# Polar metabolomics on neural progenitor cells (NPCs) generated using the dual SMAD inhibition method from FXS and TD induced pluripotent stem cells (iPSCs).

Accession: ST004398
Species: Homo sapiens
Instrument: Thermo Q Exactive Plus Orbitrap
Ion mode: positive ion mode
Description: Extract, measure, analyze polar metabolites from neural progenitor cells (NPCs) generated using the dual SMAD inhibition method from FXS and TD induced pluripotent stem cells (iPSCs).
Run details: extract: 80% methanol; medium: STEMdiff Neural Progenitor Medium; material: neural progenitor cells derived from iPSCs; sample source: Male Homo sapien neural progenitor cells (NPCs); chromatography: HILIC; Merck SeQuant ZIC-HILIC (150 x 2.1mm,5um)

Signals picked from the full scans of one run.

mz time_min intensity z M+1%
115.050 0.10 3.7e4 - -
216.138 0.15 3.3e4 - -
117.074 0.17 4.6e4 - -
96.064 0.17 3.8e4 - -
213.138 0.24 1.3e5 - -
201.147 0.24 4.1e4 - -
337.146 0.24 4.0e4 - -
229.202 0.24 3.9e4 - -
190.134 0.24 3.7e4 - -
176.020 0.27 4.2e4 - -
285.334 0.29 4.4e4 - -
216.123 0.31 4.2e4 - -
244.933 0.31 3.9e4 - -
185.092 0.31 3.4e4 - -
438.379 0.36 4.5e4 - -
79.042 0.36 3.4e4 - -
189.113 0.39 5.3e4 - -
278.202 0.39 4.8e4 - -
149.107 0.39 4.6e4 - -
179.118 0.39 3.9e4 - -
115.054 0.39 3.8e4 - -
350.326 0.39 3.5e4 - -
201.160 0.39 3.5e4 - -
171.156 0.41 4.9e4 - -
211.133 0.41 3.8e4 - -
425.214 0.41 3.8e4 - -
166.098 0.43 1.4e5 - -
145.986 0.43 7.0e4 - -
160.901 0.43 6.2e4 - -
130.123 0.43 4.9e4 - -
119.061 0.43 3.9e4 - -
277.128 0.46 5.1e4 - -
275.175 0.46 5.0e4 - -
113.091 0.46 4.6e4 - -
84.064 0.46 4.5e4 - -
215.175 0.46 4.4e4 - -
173.156 0.46 3.3e4 - -
424.363 0.48 4.2e4 - -
251.185 0.48 3.2e4 - -
148.090 0.51 6.5e4 - -
